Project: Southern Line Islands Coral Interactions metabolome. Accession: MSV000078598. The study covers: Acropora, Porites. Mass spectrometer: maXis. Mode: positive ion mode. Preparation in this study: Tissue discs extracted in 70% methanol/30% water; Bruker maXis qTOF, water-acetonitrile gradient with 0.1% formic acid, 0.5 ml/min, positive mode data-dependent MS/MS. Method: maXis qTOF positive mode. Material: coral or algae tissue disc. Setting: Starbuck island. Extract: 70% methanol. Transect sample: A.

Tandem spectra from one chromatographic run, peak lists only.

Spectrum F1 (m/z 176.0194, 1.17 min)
96.935 29
106.991 18
110.008 21
116.931 16
120.947 24
122.948 100
133.976 34
138.950 82
140.945 31
143.955 46
152.959 29
156.964 51
157.961 29
158.969 15
159.102 7
168.971 29

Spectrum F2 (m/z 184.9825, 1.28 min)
86.035 34
100.956 55
106.962 31
114.951 27
115.969 26
116.969 34
118.944 35
120.938 38
122.967 25
126.968 100
127.972 35
128.949 27
133.983 43
134.939 38
136.948 39
138.947 41
148.951 28
156.974 71
158.954 40
170.088 49
174.987 31
176.978 30

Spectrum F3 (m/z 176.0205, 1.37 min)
92.906 34
97.957 30
116.968 34
120.923 23
122.949 33
138.951 100
140.877 12
142.978 44
147.937 36
150.954 20
156.967 39
157.959 38
158.964 26
159.964 39
168.961 25

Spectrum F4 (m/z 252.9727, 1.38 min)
94.099 21
117.067 25
119.044 33
136.073 27
138.963 25
150.969 31
158.919 25
165.896 22
172.181 29
180.922 24
190.927 11
198.926 100
207.896 25
208.931 19
213.920 25
216.911 24
216.940 66
217.260 12
234.947 61
235.950 26
236.947 56
237.959 25

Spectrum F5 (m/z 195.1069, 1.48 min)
51.058 44
116.925 26
120.952 29
121.085 30
134.961 25
137.067 37
138.950 100
155.001 10
156.964 44
157.819 12
157.902 37
163.925 26
174.972 31
174.978 31
174.988 44

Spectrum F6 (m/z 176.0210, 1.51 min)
68.939 33
79.998 24
88.953 24
91.949 24
96.898 23
103.057 35
106.990 33
116.980 25
120.940 33
120.958 66
121.063 35
122.947 31
123.121 35
125.971 27
128.955 21
134.943 24
138.952 74
139.003 28
150.957 22
156.962 100
157.964 34
158.968 54

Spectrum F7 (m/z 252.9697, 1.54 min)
97.025 26
121.094 36
122.033 36
125.095 33
134.954 35
150.969 26
158.926 26
162.933 45
165.904 22
171.034 26
184.970 27
185.922 35
196.947 26
198.927 31
200.916 53
200.936 28
202.995 26
216.944 70
222.939 39
234.947 100
235.943 24
235.980 27

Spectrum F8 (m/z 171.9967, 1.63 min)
99.980 35
116.931 62
121.021 34
129.958 36
134.939 100
138.928 40
138.947 55
138.961 35
152.954 33
156.955 24

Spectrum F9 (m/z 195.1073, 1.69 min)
116.924 30
120.951 31
134.940 10
135.084 45
138.827 33
138.947 100
141.914 41
154.986 35
156.967 32
158.975 31
160.960 35
166.949 34
174.971 74
176.941 36
176.983 41
186.924 35

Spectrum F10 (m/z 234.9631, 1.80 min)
115.963 31
125.931 46
143.023 25
150.969 39
151.966 35
152.959 53
154.929 28
155.056 45
156.975 29
164.971 43
168.922 39
173.943 38
174.980 33
194.946 36
195.119 31
198.931 100
199.924 30
200.893 29
209.005 39
213.943 52
216.941 34
218.936 27

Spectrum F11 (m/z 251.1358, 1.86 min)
99.042 23
116.929 18
141.050 27
146.997 29
156.915 28
158.924 31
164.964 16
168.961 32
175.143 31
181.913 19
185.903 30
193.920 28
198.926 52
203.918 30
216.940 66
230.926 23
230.950 32
231.925 33
232.930 16
234.949 100
235.027 29
235.959 31

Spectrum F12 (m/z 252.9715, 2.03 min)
142.942 28
148.184 27
153.018 16
156.967 37
158.927 30
164.923 22
167.961 20
171.104 18
180.916 18
183.913 24
185.938 34
188.979 35
196.908 25
198.925 100
199.923 21
200.913 21
216.939 59
218.950 25
230.932 21
234.955 54
235.962 53
236.938 42

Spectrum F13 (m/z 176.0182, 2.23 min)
87.936 30
95.898 27
97.935 22
97.959 39
106.962 32
116.978 59
120.943 29
122.945 39
138.952 65
139.947 25
140.965 29
152.966 28
156.962 100
157.972 37
158.962 30
168.948 26

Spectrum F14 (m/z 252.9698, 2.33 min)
123.033 28
134.936 27
138.958 33
140.919 35
154.036 30
168.974 45
172.924 39
174.984 33
191.954 46
195.962 27
196.919 28
198.930 100
199.928 61
208.930 30
216.939 89
217.935 31
227.142 33
234.926 70
234.949 83
234.984 33
235.977 30
236.942 29

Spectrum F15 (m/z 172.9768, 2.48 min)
106.993 22
116.936 23
117.932 28
118.928 30
129.093 8
133.003 25
134.936 24
134.964 11
135.003 24
138.955 50
148.960 26
152.953 52
156.957 100
159.099 4

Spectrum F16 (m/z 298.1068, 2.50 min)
136.041 41
136.063 100
145.910 39
146.057 32
149.126 34
173.933 26
181.055 37
194.899 27
200.868 32
218.888 36
230.931 31
253.191 25
266.963 37
282.282 14

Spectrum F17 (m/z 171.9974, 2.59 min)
92.908 25
116.935 28
117.925 28
118.926 27
120.936 35
134.944 61
138.921 33
138.951 100
138.972 25
152.949 31
156.961 63
157.956 47
158.036 10

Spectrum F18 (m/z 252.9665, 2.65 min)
100.992 33
120.955 31
127.046 16
133.948 41
138.962 35
148.902 36
166.895 30
170.959 36
182.986 41
184.973 42
185.927 31
189.899 35
196.919 32
198.930 88
200.936 51
205.901 26
213.763 43
216.939 69
218.930 39
218.956 29
234.950 100
235.946 32

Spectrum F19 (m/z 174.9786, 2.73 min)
89.018 24
92.906 28
114.994 23
118.931 20
120.951 53
138.952 100
140.952 20
141.966 27
142.980 28
156.960 70
156.980 37
158.959 24

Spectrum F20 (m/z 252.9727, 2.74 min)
131.917 17
140.917 27
141.985 25
147.014 14
159.929 20
166.057 22
175.106 32
176.901 27
180.953 24
181.927 21
198.928 100
200.930 23
210.077 8
216.933 35
218.889 6
229.003 16
232.917 17
234.947 38
235.958 17
236.947 21
240.919 28

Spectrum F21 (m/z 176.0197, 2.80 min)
69.941 26
81.921 42
97.958 41
106.995 28
107.080 28
115.004 31
115.986 37
116.931 38
120.947 34
122.075 34
122.950 52
133.049 30
135.091 26
135.930 37
138.956 72
140.954 65
141.956 32
155.992 29
156.961 100
157.959 28
158.968 62
160.093 32

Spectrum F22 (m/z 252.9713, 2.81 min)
138.963 29
163.969 49
173.931 32
180.907 35
198.896 30
198.927 36
200.925 36
200.947 32
208.916 34
210.955 33
215.121 32
216.941 100
217.950 38
218.936 53
219.935 39
227.113 44
230.231 38
234.943 94
235.948 33
236.038 33
236.929 30
236.952 33

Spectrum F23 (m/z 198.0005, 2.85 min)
97.969 16
106.988 35
109.958 22
110.070 20
116.929 17
116.974 25
120.958 26
121.098 24
122.962 24
134.939 22
136.976 22
138.949 100
139.960 27
140.959 17
140.979 31
152.956 23
156.966 28
157.964 16
174.973 58
176.974 58
194.996 19
196.015 24

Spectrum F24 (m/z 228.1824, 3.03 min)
100.048 29
100.930 33
100.958 19
104.959 39
113.058 33
116.968 43
120.947 31
123.079 25
126.891 31
130.006 28
139.969 36
140.979 40
143.922 25
148.939 28
150.957 25
152.929 14
156.973 100
163.964 24
166.959 31
174.987 36
196.927 30

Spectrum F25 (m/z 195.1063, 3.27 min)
109.962 31
115.053 31
116.929 41
120.950 41
120.971 24
122.945 27
138.947 31
138.969 38
150.087 37
156.967 100
174.971 58
174.995 43
175.021 12

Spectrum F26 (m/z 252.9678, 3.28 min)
105.069 34
111.092 30
122.057 39
128.985 31
138.958 33
157.065 34
160.899 32
160.985 35
172.098 33
177.052 23
194.003 44
198.929 45
199.933 28
200.922 29
204.994 30
208.925 53
216.939 100
217.941 44
218.940 71
234.948 63
235.952 32
236.938 30

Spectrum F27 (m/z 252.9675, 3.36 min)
107.080 33
120.947 24
120.993 31
127.100 41
156.001 24
156.978 24
166.926 31
176.901 42
178.927 22
183.916 37
193.961 44
194.896 26
198.926 51
199.933 35
201.930 30
208.925 33
216.932 27
216.943 30
217.936 25
234.952 100
235.954 53
236.956 41

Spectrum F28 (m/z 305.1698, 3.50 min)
135.114 41
147.113 54
149.104 47
150.065 47
172.095 41
182.034 43
195.060 41
209.875 52
214.100 76
221.885 55
221.929 66
230.929 100
232.932 42
238.875 43
239.115 53
242.857 47
242.920 64
248.108 66
254.167 48
270.912 61
274.192 54
285.145 64

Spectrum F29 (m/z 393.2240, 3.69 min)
130.088 70
133.035 63
139.073 64
140.917 66
149.021 79
170.149 100
173.052 57
183.142 50
208.106 46
212.173 48
255.047 52
261.791 65
280.843 66
284.880 56
296.344 50
299.843 60
304.864 61
315.892 54
320.871 78
321.891 55
324.342 74
340.078 60

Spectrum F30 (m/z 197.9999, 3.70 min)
105.066 30
106.038 27
116.981 22
118.941 18
120.952 48
122.945 17
136.969 20
138.949 100
139.945 23
140.960 31
141.956 19
147.064 23
156.968 49
157.961 23
158.954 19
165.978 26
174.974 36
176.967 19
177.023 15

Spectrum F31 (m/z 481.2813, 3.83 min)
70.934 66
129.113 69
136.934 100
155.120 66
176.111 61
201.122 79
282.911 69
297.157 77
312.160 73
316.727 68
344.024 90
345.148 81
356.161 76
358.316 65
371.045 69
380.451 74
397.983 73
409.114 61
412.284 68
456.023 66
463.233 60
479.290 60

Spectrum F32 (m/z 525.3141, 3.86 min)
130.083 100
201.069 67
201.116 78
228.118 86
228.925 67
245.076 71
266.099 63
301.140 55
345.188 59
367.855 76
367.981 80
380.859 82
384.839 65
393.907 90
402.822 80
424.272 71
430.849 63
432.863 71
444.833 74
458.803 90
468.812 57
478.832 78

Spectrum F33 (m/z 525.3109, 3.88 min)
129.064 75
137.034 92
153.121 100
157.022 80
209.092 92
213.138 75
239.177 67
240.178 75
283.722 94
306.127 75
308.934 67
315.090 78
352.770 78
361.859 100
364.955 71
368.015 96
393.201 88
395.810 92
449.818 94
452.904 73
462.233 75
478.214 86

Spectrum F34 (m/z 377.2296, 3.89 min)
106.030 83
111.054 100
120.075 94
137.071 92
184.040 85
191.015 64
219.092 77
240.971 59
244.149 59
253.089 68
265.907 66
272.037 62
272.905 59
288.892 77
293.337 83
297.236 59
301.092 87
311.904 57
315.881 85
354.877 64
367.240 64
372.892 74

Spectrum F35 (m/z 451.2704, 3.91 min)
102.071 88
120.079 82
129.104 73
197.117 73
277.855 73
285.932 78
299.223 93
304.889 85
311.039 60
328.849 68
333.802 68
336.973 70
341.136 62
356.905 67
373.807 100
374.893 73
375.899 77
377.816 75
391.234 100
414.854 63
437.218 67
449.249 85

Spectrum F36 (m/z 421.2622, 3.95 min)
121.980 77
131.002 70
173.130 62
179.105 63
187.174 78
201.108 70
202.915 65
235.090 100
237.097 73
244.936 77
251.010 68
259.878 73
282.145 72
285.027 63
295.139 65
305.852 63
316.238 62
322.094 68
337.890 77
346.935 65
359.409 88
419.230 73

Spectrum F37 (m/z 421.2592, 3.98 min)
136.922 89
164.918 64
188.063 78
205.127 58
222.104 75
227.103 82
239.124 58
242.928 71
250.024 58
271.089 60
272.116 71
282.078 65
325.278 76
330.888 76
332.875 71
332.908 71
342.881 58
361.367 60
362.124 76
388.832 100
394.789 60
419.212 75

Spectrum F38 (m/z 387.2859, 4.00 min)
111.045 39
129.100 34
132.994 39
149.089 36
159.097 39
180.130 36
186.120 34
205.127 100
206.132 39
212.098 32
212.165 32
233.087 32
258.991 39
269.087 33
282.878 37
300.895 37
301.192 49
329.192 41
331.272 43
338.418 46
346.884 36
353.143 44

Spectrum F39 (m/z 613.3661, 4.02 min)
135.054 57
186.174 68
227.169 55
287.142 75
296.063 52
319.158 100
324.360 61
326.212 82
348.829 68
371.685 82
376.161 57
405.795 54
418.140 61
431.815 79
451.829 59
463.761 98
479.098 77
499.578 79
502.818 55
504.444 82
552.769 55
557.764 70

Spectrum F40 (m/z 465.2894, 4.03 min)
120.051 100
135.051 63
157.104 86
185.116 78
189.132 71
209.120 57
215.141 57
216.990 60
239.145 73
249.901 76
267.841 56
281.240 59
295.252 65
313.233 65
315.887 79
323.221 65
368.883 84
376.103 73
410.874 70
424.829 71
427.809 70
463.209 84

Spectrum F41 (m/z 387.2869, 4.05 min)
120.081 20
136.059 24
136.920 20
150.087 19
170.153 21
178.120 39
205.129 100
206.135 41
216.056 26
230.925 20
246.912 20
257.890 19
264.882 25
265.929 26
286.912 23
288.124 18
307.075 22
311.970 19
333.063 26
346.046 25
349.089 19
383.150 24

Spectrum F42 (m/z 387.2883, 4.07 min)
127.077 11
135.084 10
136.073 12
175.077 12
178.117 17
179.124 19
182.897 10
185.057 11
205.047 11
205.128 100
206.131 16
222.983 9
253.713 11
268.852 10
272.152 9
293.903 12
300.153 10
313.043 10
313.219 10
316.249 13
346.899 11
356.206 10

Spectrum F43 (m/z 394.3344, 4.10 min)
121.017 5
122.031 4
128.042 4
147.893 5
150.124 5
152.144 25
157.022 5
159.974 4
167.157 5
170.153 58
171.155 6
172.160 5
201.119 5
212.175 100
213.176 21
278.061 4
306.890 5
327.233 5
328.182 5
336.867 5
340.894 4
354.892 5

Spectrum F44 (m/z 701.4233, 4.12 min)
167.103 100
202.069 67
205.133 63
262.256 60
263.198 100
345.148 71
355.073 67
379.168 63
403.326 90
470.028 63
473.807 63
483.837 69
500.301 60
527.186 71
527.268 60
527.561 98
538.848 69
570.919 60
598.845 62
607.463 67
655.897 60
672.409 69

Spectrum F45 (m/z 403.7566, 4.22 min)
102.067 75
133.085 63
133.102 65
144.072 84
148.029 65
158.112 63
166.088 75
212.194 73
221.132 63
223.132 60
280.880 83
281.140 63
297.881 75
312.852 75
324.834 63
326.939 78
335.903 70
338.912 71
344.386 83
351.410 65
371.870 100
372.892 65

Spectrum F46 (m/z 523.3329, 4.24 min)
170.155 71
175.992 69
209.008 69
212.175 69
224.134 85
231.052 76
261.154 82
310.166 58
314.189 58
329.849 60
331.268 80
346.869 64
361.862 60
376.860 71
397.875 58
413.262 65
423.190 89
423.903 60
445.114 100
462.065 62
468.850 60
504.238 96

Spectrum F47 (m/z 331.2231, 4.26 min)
98.055 48
131.000 53
132.998 74
140.049 48
149.074 60
152.140 71
167.067 54
167.974 48
192.876 51
207.856 46
212.168 100
224.102 49
227.875 47
230.928 58
247.882 49
249.933 53
250.919 65
255.082 66
255.123 55
279.088 52
298.892 74
327.083 65

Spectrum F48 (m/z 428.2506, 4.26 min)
118.098 53
128.962 40
185.105 55
212.176 100
221.139 44
231.225 41
239.096 42
259.131 52
265.164 41
305.246 41
332.316 47
334.908 40
349.227 41
351.839 41
355.965 46
359.904 39
371.145 47
385.694 57
385.776 44
387.855 40
388.855 45
426.246 43

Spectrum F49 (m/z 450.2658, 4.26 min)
133.092 100
159.066 54
166.062 52
268.806 58
274.933 58
284.964 78
314.867 70
336.680 73
337.258 66
345.206 64
353.937 67
361.178 64
371.390 72
384.183 51
389.849 49
390.100 70
398.833 63
412.251 51
431.224 51
447.734 64
448.243 67
448.307 70

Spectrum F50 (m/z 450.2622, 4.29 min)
133.086 100
141.102 89
155.108 95
177.116 96
213.184 73
258.930 73
266.089 71
304.913 75
306.828 79
330.360 75
347.953 73
359.863 82
370.923 77
375.348 70
376.842 73
392.814 82
393.821 86
399.935 91
410.839 80
430.320 75
447.302 77
448.304 75

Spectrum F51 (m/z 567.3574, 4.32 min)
127.006 85
130.072 92
152.949 83
167.006 81
229.103 100
244.121 85
270.176 85
295.140 65
301.130 60
323.114 88
334.923 96
349.883 60
353.889 75
398.818 71
404.302 83
422.843 79
428.844 73
430.296 73
435.904 73
455.900 71
457.840 90
565.397 77

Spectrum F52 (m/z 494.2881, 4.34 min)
108.887 96
120.086 82
144.077 89
166.086 100
168.111 82
177.103 87
188.110 78
199.092 82
199.115 85
279.185 85
351.254 76
365.001 95
384.894 98
411.440 84
418.964 73
422.454 80
430.729 95
437.855 89
438.338 78
439.723 71
440.830 71
484.297 75

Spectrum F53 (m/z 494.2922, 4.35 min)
188.107 84
215.136 73
328.698 89
328.857 91
338.901 88
352.004 77
362.712 79
366.977 86
383.977 71
384.129 79
395.204 88
398.011 77
400.819 71
400.903 71
403.110 96
442.402 80
451.068 77
461.745 71
476.340 100
479.218 88
489.290 75
492.244 80

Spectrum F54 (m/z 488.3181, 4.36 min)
99.980 66
120.084 61
140.157 71
240.910 66
314.835 60
316.044 77
368.881 60
370.685 65
373.796 63
374.831 65
376.251 65
379.338 98
382.854 68
388.883 69
390.077 65
392.089 63
413.263 84
417.039 79
428.213 100
436.257 85
453.862 68
470.270 61

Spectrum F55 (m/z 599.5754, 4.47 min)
255.117 96
316.186 75
322.095 100
325.164 79
343.364 74
362.067 66
392.195 77
402.163 85
406.939 79
422.854 68
460.405 72
484.344 70
486.410 87
492.880 98
494.799 68
494.976 98
517.704 66
518.787 75
573.846 66
593.343 74
596.337 74
596.387 79

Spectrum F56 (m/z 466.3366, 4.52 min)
114.063 31
121.101 48
133.104 35
169.102 57
173.135 29
178.060 33
198.134 32
199.145 52
200.152 29
209.130 74
279.217 29
281.191 36
281.223 41
318.204 34
319.240 98
337.244 90
388.404 29
396.261 31
412.283 54
413.283 100
414.285 40
464.235 34

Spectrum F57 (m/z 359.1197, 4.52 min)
95.870 12
119.080 13
156.992 12
167.085 13
171.125 16
208.080 14
252.868 13
269.038 14
270.022 34
271.025 14
275.095 14
290.921 14
302.869 13
310.056 13
310.076 13
312.034 34
313.036 15
327.056 100
328.055 19
329.039 21
342.072 32
343.083 21

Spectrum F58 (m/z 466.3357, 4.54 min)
147.120 42
149.096 28
159.115 19
185.130 18
199.146 23
209.133 40
210.112 21
213.165 44
225.166 28
227.144 49
241.161 22
267.119 17
295.205 20
295.241 22
319.235 42
337.250 77
339.257 16
348.123 20
394.267 21
412.284 100
412.802 18
414.295 28

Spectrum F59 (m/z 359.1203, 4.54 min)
110.066 15
188.971 17
191.078 17
222.143 16
225.083 17
261.878 18
268.043 22
272.015 16
284.038 22
285.024 14
295.053 19
296.033 15
297.027 14
312.030 54
313.030 17
313.058 17
327.056 100
328.062 36
329.037 15
342.074 44
344.080 21
352.874 15

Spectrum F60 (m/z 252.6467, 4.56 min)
125.059 28
134.894 23
139.031 30
145.097 21
150.092 29
154.981 20
155.917 28
156.967 32
159.117 22
160.110 21
165.899 22
177.800 25
180.116 29
186.995 25
193.089 21
194.935 25
209.161 26
216.934 100
217.052 31
234.837 32
234.949 29
236.944 26

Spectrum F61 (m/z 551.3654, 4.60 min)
138.103 73
166.938 54
175.035 63
197.128 68
199.175 95
254.151 81
262.130 53
288.128 58
298.125 65
307.134 69
324.066 62
329.232 65
338.912 78
375.205 100
395.834 59
396.792 61
419.233 54
421.779 69
437.393 59
463.067 54
476.036 54
549.499 59

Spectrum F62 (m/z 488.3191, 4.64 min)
170.080 71
174.075 58
183.080 58
262.113 60
268.135 66
272.067 66
308.800 63
321.038 68
338.011 59
372.880 58
379.888 67
380.870 84
404.877 100
413.264 90
414.269 81
416.278 58
418.987 79
428.850 75
446.854 75
470.300 96
471.331 56
486.260 63

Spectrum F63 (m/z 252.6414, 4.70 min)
109.066 70
112.086 60
121.098 63
135.100 59
139.999 63
150.129 63
152.091 63
155.919 77
160.117 74
166.951 57
175.153 64
178.150 70
179.100 57
195.110 77
212.960 64
213.914 73
216.942 96
223.133 60
231.976 79
234.932 100
234.955 94
241.184 59
